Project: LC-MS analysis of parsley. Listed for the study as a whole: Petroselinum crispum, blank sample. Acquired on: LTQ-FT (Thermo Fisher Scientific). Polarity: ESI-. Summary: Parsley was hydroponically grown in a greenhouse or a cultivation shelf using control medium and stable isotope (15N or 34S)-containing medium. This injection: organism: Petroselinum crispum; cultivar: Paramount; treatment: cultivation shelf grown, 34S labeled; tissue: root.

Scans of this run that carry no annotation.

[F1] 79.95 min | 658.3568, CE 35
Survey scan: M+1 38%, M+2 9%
major, >30%: 476.4906,557.4267,569.8262,611.7057,612.5518,620.3182,622.6838,640.5119
moderate, 5-30%: 242.0634,260.1281,279.0152,312.2669,422.1729,531.1900,545.6660,574.2574,577.4252,583.8024,584.8763,613.8417,630.2409

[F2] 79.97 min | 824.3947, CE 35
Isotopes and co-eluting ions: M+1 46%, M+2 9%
major, >30%: 254.1159,272.1460,806.2624
moderate, 5-30%: 290.3452,308.0924,323.1944,353.2339,373.4159,378.3874,385.3618,430.3863,479.4453,503.4249,515.5800,521.4338,550.7435,551.4481,569.6192,591.3543,615.4283,647.2942,659.0920,670.5138,732.7500,762.5202,776.5858,779.8592,780.5367

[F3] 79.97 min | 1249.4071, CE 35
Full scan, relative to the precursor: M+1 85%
major, >30%: 1111.3522
moderate, 5-30%: 937.2097,1085.5029,1112.4818,1129.2596
minor, <5%: 623.4248,625.1890,815.5251,817.2743,818.3357,938.2850,948.6650,992.3934,1057.2212,1083.2124,1086.3014,1101.1133,1130.0640,1130.7014,1167.2725

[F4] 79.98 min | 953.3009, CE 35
major, >30%: 833.1531
moderate, 5-30%: 789.2870,814.6102,815.4342
minor, <5%: 623.1976,787.2905,799.6400,800.5248,909.4593

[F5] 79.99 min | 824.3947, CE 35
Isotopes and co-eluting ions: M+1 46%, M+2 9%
major, >30%: 253.9899,272.1603,290.2646,308.1376,508.6121,521.5699,551.5611,570.2755,705.5717,779.6781,806.4641,807.2911
moderate, 5-30%: 389.9509,409.2662,462.4615,503.3885,507.3854,590.6379,654.4487,679.1285,684.4503,687.2039,689.4103,695.8375,743.9931,759.4870,776.0833,780.4280

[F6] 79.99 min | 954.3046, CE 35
major, >30%: 833.1320,834.1954
moderate, 5-30%: 476.3453,789.2645,790.4931,815.2717,816.3758
minor, <5%: 279.3440,787.4158,789.8736,909.5288,910.3632

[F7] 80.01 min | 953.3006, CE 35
major, >30%: 833.1628
moderate, 5-30%: 789.3286,815.3163
minor, <5%: 503.3663,787.3331,814.6823,909.4481

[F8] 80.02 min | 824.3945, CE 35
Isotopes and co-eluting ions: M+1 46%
major, >30%: 254.1718,272.1817,290.1973,308.3070,647.5033,684.5045,695.9669,779.7548,780.7794,781.5139,806.3273,807.4896
moderate, 5-30%: 273.3328,290.9821,418.3606,503.3900,504.4671,522.4468,538.3901,552.4926,569.6945,570.4534,630.2402,682.3754,732.1669,750.5634,776.8280,803.9456

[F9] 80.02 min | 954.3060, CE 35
major, >30%: 833.1605,834.1827
moderate, 5-30%: 476.3978,789.2636,790.3493,815.2532,816.3190
minor, <5%: 279.3148,503.3393,504.2874,787.3349,909.3936,910.3654

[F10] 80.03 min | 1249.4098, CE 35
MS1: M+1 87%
major, >30%: 1112.3787
moderate, 5-30%: 938.2933,992.2606,1086.0850,1111.4226,1113.4491,1130.0762
minor, <5%: 625.3818,773.6780,774.3969,787.1598,788.2357,815.6260,937.2072,939.4094,947.4623,966.6781,993.4746,1072.3964,1085.2859,1086.7078,1087.5002,1127.8667,1128.9321,1131.3612,1206.4752,1228.9243

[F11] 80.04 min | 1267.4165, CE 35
major, >30%: 1128.4849,1129.5054,1147.3257
moderate, 5-30%: 637.4033,775.3845,857.1766,938.2291,955.2938,1050.0537,1085.0435,1102.4724,1114.3767,1115.2742,1127.6934,1210.5228,1253.4158
minor, <5%: 463.0852,491.1016,787.3813,803.2484,815.0518,937.0576,974.2772,991.0393,995.1046,1005.0646,1101.5701,1107.0891

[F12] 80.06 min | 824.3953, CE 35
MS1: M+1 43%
major, >30%: 254.0364,290.0066,552.2348,717.4370,789.2379,806.5508,807.4304
moderate, 5-30%: 272.2067,308.2393,333.1650,339.3329,350.4208,369.3705,396.1571,465.7494,488.5219,513.2845,520.3003,522.3073,563.6078,569.7437,637.4301,642.5627,673.1909,696.3304,757.1981,777.4158,781.2194

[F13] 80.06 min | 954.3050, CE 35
major, >30%: 833.1842,834.1757
moderate, 5-30%: 476.4037,789.2037,790.3725,815.3399,816.3488
minor, <5%: 279.1490,485.1068,503.3677,607.2947,623.2484,651.5997,670.6103,771.6481,787.3323,832.5800,893.0700,909.4469,910.3967

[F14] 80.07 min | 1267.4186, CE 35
major, >30%: 775.3485,1115.1760,1128.2505,1129.2505,1147.1976
moderate, 5-30%: 503.2882,545.1047,579.2186,611.1451,798.3565,803.4479,814.3142,835.3561,881.4952,935.8761,936.8535,949.3772,955.4745,983.2085,991.1621,995.4215,1060.3761,1085.3496,1088.4175,1107.0402,1111.8733,1194.2520,1248.4211

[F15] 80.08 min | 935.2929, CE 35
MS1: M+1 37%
major, >30%: 677.3188,743.4094,771.3665,787.2584,797.4229
moderate, 5-30%: 564.4383,579.2444,623.3240,633.3127,651.1835,815.3024,891.1713
minor, <5%: 441.9532,485.1736,535.4593,591.2886,595.1549,605.1750,607.2818,618.2164,649.3034,661.3532,695.3992,699.3919,727.3465,757.4626,769.4545,773.4802

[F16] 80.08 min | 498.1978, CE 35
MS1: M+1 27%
major, >30%: 175.0044,402.1160,480.5414
moderate, 5-30%: 158.9810,235.1445,283.2437,297.2324,298.2591,317.9252,344.1663,354.4151,371.3253,413.7385,429.8179,436.4444,453.3745,454.2751,462.0674,468.4103,469.4681,471.0771,479.4413,482.0346,484.5363
minor, <5%: 200.0500,435.0269,443.9084,452.3884

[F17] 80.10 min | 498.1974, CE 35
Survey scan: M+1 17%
major, >30%: 175.0226,402.2853,480.4162
moderate, 5-30%: 167.0750,190.9609,201.0627,234.9074,245.0091,316.2556,343.7645,357.9637,364.4344,367.7132,426.8591,442.3985,443.9748,452.4146,462.3902,467.3403,479.4611
minor, <5%: 173.0227,271.2770,291.0603,314.9310,319.3712,388.8267,410.2391,437.2342

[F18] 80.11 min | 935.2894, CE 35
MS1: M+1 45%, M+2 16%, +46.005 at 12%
major, >30%: 579.3009,677.2532,743.3495,771.2735,787.2950,797.2651
moderate, 5-30%: 564.4886,623.3387,649.3289,651.0286,699.2401,727.3054,757.4265,814.5085,815.2956
minor, <5%: 425.3415,459.1545,590.2422,607.1367,663.1757,667.1887,676.0726,684.3482,695.1899,773.3618,788.4022,891.0779,917.1912

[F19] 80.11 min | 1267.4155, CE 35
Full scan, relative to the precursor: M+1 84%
major, >30%: 775.2509,1128.3344,1129.3473,1147.3126
moderate, 5-30%: 419.3334,475.1571,503.1454,623.5508,631.8104,639.4594,683.4362,748.0968,798.7739,803.1364,883.6460,955.2932,977.4994,989.9529,995.1669,1107.0947,1110.1863,1114.8079,1115.6228,1127.3972,1197.4828,1248.0238
minor, <5%: 861.5774,1111.0476

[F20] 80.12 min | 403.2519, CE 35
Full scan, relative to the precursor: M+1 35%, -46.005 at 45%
major, >30%: 339.3003,357.1854,371.2942,388.1246
moderate, 5-30%: 328.4007,359.0739,373.3908,375.2113,384.7274,385.4077,387.4529,389.1960
minor, <5%: 147.8799,154.8703,193.1129,210.0499,221.1199,246.2552,277.3072,291.0234,311.1375,317.3393,327.4066,330.3674,343.0408,360.0804,362.3341,383.7471

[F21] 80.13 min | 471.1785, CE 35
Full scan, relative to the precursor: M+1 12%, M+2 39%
major, >30%: 175.0234
moderate, 5-30%: 425.1915,439.2552
minor, <5%: 193.2372,219.0378,281.3440,290.8776,316.3006,329.3797,331.3430,373.3901,399.2320,421.1618,426.3747,427.5194,434.4128,435.2563,456.5016

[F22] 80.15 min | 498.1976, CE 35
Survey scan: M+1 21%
major, >30%: 175.0345
moderate, 5-30%: 293.9081,343.8838,402.3893,436.6844,438.1950,440.3778,443.9875,451.6602,462.1964,482.8661,483.4965
minor, <5%: 171.0441,239.9750,279.9461,291.1721,383.3743,410.2870,418.6585,423.0432,424.6738,452.3727,453.4550,454.5568,460.2286,470.1435,479.0274,482.0639

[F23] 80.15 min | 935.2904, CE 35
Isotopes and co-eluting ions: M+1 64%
major, >30%: 677.3267,743.3231,771.3035,787.3207,797.3854
moderate, 5-30%: 564.3497,579.3191,623.3406,651.3040,667.0831,676.3698,699.6130,757.3569,815.2195,891.1671
minor, <5%: 461.4398,528.1840,535.2885,593.2842,619.3110,633.3503,649.1623,727.6254,769.3220,773.5043,783.2283,903.4974,907.2290

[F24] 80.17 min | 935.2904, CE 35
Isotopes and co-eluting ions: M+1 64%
major, >30%: 579.3077,677.1780,743.3225,744.3419,771.2618,772.3625,787.2201,788.3514,797.3786,798.4136,816.1751
moderate, 5-30%: 547.1979,564.3947,580.3230,594.0087,605.6183,608.1285,623.2255,623.9816,651.4910,678.4005,754.3099,815.2537,867.0734,875.7982,891.3512,892.5910,907.4651

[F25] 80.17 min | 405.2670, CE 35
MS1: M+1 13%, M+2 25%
major, >30%: 359.3346
moderate, 5-30%: 341.4235,373.2094,387.3755
minor, <5%: 175.1474,329.3774,343.3062,345.2652,355.0975,361.2122,369.4275,377.2919,389.9413

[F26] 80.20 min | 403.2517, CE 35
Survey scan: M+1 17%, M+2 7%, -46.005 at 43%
major, >30%: 339.2872,357.3093,371.2812
moderate, 5-30%: 328.3467,385.2359,388.2571
minor, <5%: 190.0769,191.1914,205.2243,233.1971,260.8722,274.2493,276.0298,276.8171,311.1085,317.0920,327.2681,342.9001,360.8976,373.2849,389.2635

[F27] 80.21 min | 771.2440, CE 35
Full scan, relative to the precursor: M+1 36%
major, >30%: 633.3461

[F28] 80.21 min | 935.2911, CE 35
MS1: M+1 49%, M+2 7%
major, >30%: 579.3442,744.2894,772.3370,788.3769,798.5587
moderate, 5-30%: 565.4268,580.3470,607.3633,623.3854,624.3358,650.5131,651.5746,652.4438,677.4012,678.4233,700.4959,728.4370,743.2866,758.3922,771.3519,787.2397,794.3341,797.6918,807.6030,816.1148,867.1025,876.2554,892.1689

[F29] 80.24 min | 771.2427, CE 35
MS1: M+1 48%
major, >30%: 633.2606
minor, <5%: 753.1335

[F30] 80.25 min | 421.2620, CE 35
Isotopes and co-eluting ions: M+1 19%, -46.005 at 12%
major, >30%: 339.2349,357.3017
moderate, 5-30%: 325.2914,341.4172,352.9903,375.3509,377.2826,385.1245,402.8684
minor, <5%: 199.1658,249.1162,254.8542,267.0487,297.0134,317.1158,318.9512,322.8931,336.9029,343.3838,345.0501,347.2468,349.2506,351.2068,355.0604,359.2641,360.8839,405.9429

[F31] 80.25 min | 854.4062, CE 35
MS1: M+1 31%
major, >30%: 308.1095,732.4427,808.1154,808.7401
moderate, 5-30%: 315.1860,439.4565,445.2554,460.1819,510.2100,566.3249,586.6214,595.5966,596.5577,619.5369,717.4013,722.5104,725.0751,727.2642,733.1922,751.1876,758.7665,785.7730,790.2219,807.2162,809.9879,818.5482,835.6674,837.3474

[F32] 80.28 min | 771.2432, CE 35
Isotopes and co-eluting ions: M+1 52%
major, >30%: 633.3073
minor, <5%: 607.4037

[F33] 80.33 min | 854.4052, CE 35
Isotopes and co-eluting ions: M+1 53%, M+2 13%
major, >30%: 308.2645,487.9855,494.3839,524.1769,808.4234,810.1283,836.0452
moderate, 5-30%: 254.0513,294.2400,347.2496,410.4486,473.4196,527.0707,550.3058,563.4839,605.3445,654.1326,676.2971,678.3283,712.2238,720.1788,724.6215,735.1658,786.5178,791.1345,792.5568,818.7716,836.7342

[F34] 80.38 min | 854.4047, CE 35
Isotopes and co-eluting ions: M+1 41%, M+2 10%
major, >30%: 308.2979,807.9335,808.6013,836.5958
moderate, 5-30%: 494.3118,524.5045,557.4654,566.5226,573.5006,576.0761,676.8228,678.9496,682.6332,691.5993,693.9985,695.1307,701.3787,760.3899,769.7783,771.5179,785.4465,787.8361,789.2856,790.2865,791.1129,792.7498,809.9942,816.6560

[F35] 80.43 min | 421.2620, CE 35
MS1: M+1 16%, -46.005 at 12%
major, >30%: 339.3228,357.3629
moderate, 5-30%: 225.0441,227.1612,293.1644,318.1805,325.3932,375.0089,377.2444,385.3939,403.3459
minor, <5%: 178.9865,190.8575,193.2100,341.3415,345.1416,347.2737,352.8664,363.4434,366.1942,378.1603,386.4767,392.9216,399.1149,406.2146,407.1177,410.0700,415.3237

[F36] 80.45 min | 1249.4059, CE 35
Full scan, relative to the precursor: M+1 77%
major, >30%: 937.2417,1129.3430
moderate, 5-30%: 625.3004,817.2531,991.2795,1057.4341,1085.3683,1110.4255,1111.4487
minor, <5%: 503.2669,622.5387,679.4042,745.2542,755.3931,771.3439,773.3682,799.4255,827.2224,919.2825,921.3523,923.4635,937.9440,947.4153,965.2411,1056.8187,1083.4795,1109.7004

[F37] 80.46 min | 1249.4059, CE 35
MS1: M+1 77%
major, >30%: 937.3308,938.3293,939.3965,1112.3967,1130.1462
moderate, 5-30%: 625.3585,626.3745,800.0726,818.3735,992.4253,1058.3513,1059.1636,1086.3633,1111.5989,1131.1844
minor, <5%: 773.2178,774.1749,817.3749,893.4617,920.2343,922.4642,924.1948,948.2170,966.2795,993.4994,1085.6272,1087.5570,1113.2524

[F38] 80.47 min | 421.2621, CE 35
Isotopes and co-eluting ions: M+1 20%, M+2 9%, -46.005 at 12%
major, >30%: 357.4145,375.1098
moderate, 5-30%: 191.0628,325.3206,331.2112,341.2675,377.1169,389.3112,403.4542
minor, <5%: 126.9628,172.8121,192.8469,214.9631,225.2133,283.3303,293.1556,315.2098,318.1013,335.1943,348.9657,353.1508,359.0341,359.9934,361.3109,361.9267,377.8581,385.1327,391.2581

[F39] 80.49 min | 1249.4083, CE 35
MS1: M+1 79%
major, >30%: 937.4318,1129.1724
moderate, 5-30%: 625.3497,773.1962,817.2484,936.5662,991.2925,1057.3361,1085.2809,1110.3813,1111.4679
minor, <5%: 503.4565,679.3597,745.2604,755.1893,799.2641,827.1414,831.1882,893.2704,919.1517,921.3040,923.3658,935.3972,947.2516,951.2642,965.0465,1109.5281,1205.3214

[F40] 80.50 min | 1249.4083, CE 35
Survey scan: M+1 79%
major, >30%: 937.2831,938.2900,1111.3149,1129.2159
moderate, 5-30%: 625.2739,817.1108,1057.3459,1058.5015,1085.2922,1086.3231,1112.2708,1130.2855
minor, <5%: 503.3419,626.2073,679.3370,773.2782,774.1490,799.2948,893.3232,922.3866,924.3655,947.2742,948.2677,965.2086,966.3192,991.2363,991.9752,992.5863

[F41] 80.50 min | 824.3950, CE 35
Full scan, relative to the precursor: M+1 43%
major, >30%: 254.0479,806.4133
moderate, 5-30%: 272.1976,290.0830,308.2753,311.2418,451.4766,465.4470,477.4059,484.3206,503.3880,521.3806,533.6246,535.8781,551.4653,569.3349,608.3539,610.4851,619.3136,654.3235,658.9250,732.6100,762.3515,777.7569,778.4061,779.9866,780.6977,788.6750

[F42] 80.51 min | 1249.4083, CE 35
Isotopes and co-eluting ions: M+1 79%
major, >30%: 937.3087,938.3478,1112.3716,1130.2418
moderate, 5-30%: 625.3339,626.2905,774.2888,818.2675,939.3735,992.3092,1058.2754,1085.6921,1086.4709,1111.3245,1129.2440,1131.2499
minor, <5%: 800.3049,817.2732,894.4198,920.2009,921.3009,922.4432,936.4829,948.2458,966.2524,1059.4454,1087.4482,1113.5398

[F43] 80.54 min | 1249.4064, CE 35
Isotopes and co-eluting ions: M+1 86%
major, >30%: 937.3386,1129.2933
moderate, 5-30%: 625.3752,947.3094,1057.4773,1085.3154,1110.4307,1111.4214
minor, <5%: 503.1994,581.1700,623.3795,635.2139,679.3201,773.2374,799.2017,817.2628,827.3214,893.2610,919.0117,921.3894,923.4086,935.2278,951.4364,963.3114,965.3097,991.2141,1056.8357,1128.1243

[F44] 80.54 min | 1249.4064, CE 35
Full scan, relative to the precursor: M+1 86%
major, >30%: 937.2942,938.3311,1111.3385,1129.2451
moderate, 5-30%: 625.2562,773.2405,817.2938,991.3207,1057.4167,1058.4088,1085.3181,1086.3413,1130.3002
minor, <5%: 503.3061,626.2661,635.2509,679.2661,799.3275,818.3119,922.3248,923.4397,935.9854,947.2113,948.3407,965.1094,966.2159,992.3625,1112.5061

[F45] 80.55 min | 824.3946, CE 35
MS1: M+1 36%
major, >30%: 805.7158,806.4611
moderate, 5-30%: 254.0378,290.1179,335.3513,353.1628,430.1055,437.1620,494.5635,498.7299,502.0885,503.3618,517.8364,521.2945,534.6226,551.5008,562.6008,569.3184,586.3969,608.3790,612.2089,625.3519,677.4746,695.6768,737.2571,767.8702,776.6802,780.5602

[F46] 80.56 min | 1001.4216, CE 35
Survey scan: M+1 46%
major, >30%: 485.2273,743.3345
moderate, 5-30%: 405.1605,431.1520,449.0670,663.4051,957.2788,979.8428,983.3469
minor, <5%: 325.2753,359.9869,369.3368,481.2710,483.2896,524.7625,556.2966,581.1851,589.1190,626.4082,699.1739,742.0768,798.2843,837.5101,859.8171,891.3870,931.3837,938.3521,964.6892

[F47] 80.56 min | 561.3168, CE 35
major, >30%: 515.0905
moderate, 5-30%: 277.3033,278.3196,279.3391,513.7532,524.9998,543.6912
minor, <5%: 252.9799,254.9204,301.1209,387.1986,399.2960,400.1158,417.2125,465.2279,476.2956,487.8501,489.5537,492.9656,501.3874,515.8511,523.0827,541.0908,542.2855

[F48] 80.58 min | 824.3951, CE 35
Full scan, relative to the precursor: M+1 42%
major, >30%: 780.5479,806.1221
moderate, 5-30%: 254.1731,262.0817,272.1850,290.0337,308.1573,353.4031,364.6620,408.2921,415.9859,417.2088,494.1967,515.5288,516.8504,521.2947,569.3476,626.4067,636.4995,672.3418,714.4347,758.4790,759.3475,762.1839,776.4153,787.5587,788.5369,791.4780

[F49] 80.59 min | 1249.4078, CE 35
major, >30%: 937.2977,938.4452,1111.3232,1129.2222
moderate, 5-30%: 625.2888,799.2216,817.2336,965.2615,991.2412,1057.2574,1058.4165,1085.3169,1086.3165,1112.3943,1130.3046
minor, <5%: 503.2271,626.3263,635.1357,745.0541,746.3849,773.3633,818.2741,827.1740,919.1833,935.2753,947.3737,948.2976,992.3707

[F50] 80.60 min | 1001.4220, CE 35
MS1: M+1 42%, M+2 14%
major, >30%: 485.2391,743.2459
moderate, 5-30%: 387.2032,405.1478,449.1202,699.1618,707.4228,743.8550
minor, <5%: 307.0064,360.3029,362.0468,369.2596,404.1995,413.0300,431.0333,431.6700,438.5190,483.2224,522.1619,612.5226,615.7437,619.6320,725.3193,938.3358,955.0789,957.4884,965.8306,983.5083

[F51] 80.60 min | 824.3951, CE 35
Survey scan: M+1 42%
major, >30%: 254.1361,272.1176,384.4099,515.5740,521.5133,534.9590,551.5086,552.6056,759.6132,780.0737,781.4153,807.1197
moderate, 5-30%: 291.1190,369.1754,469.0338,471.3356,503.4383,558.4798,638.3067,661.3781,678.4711,687.9679,745.5582,753.7768,765.0938,778.6023,792.8286,801.2286
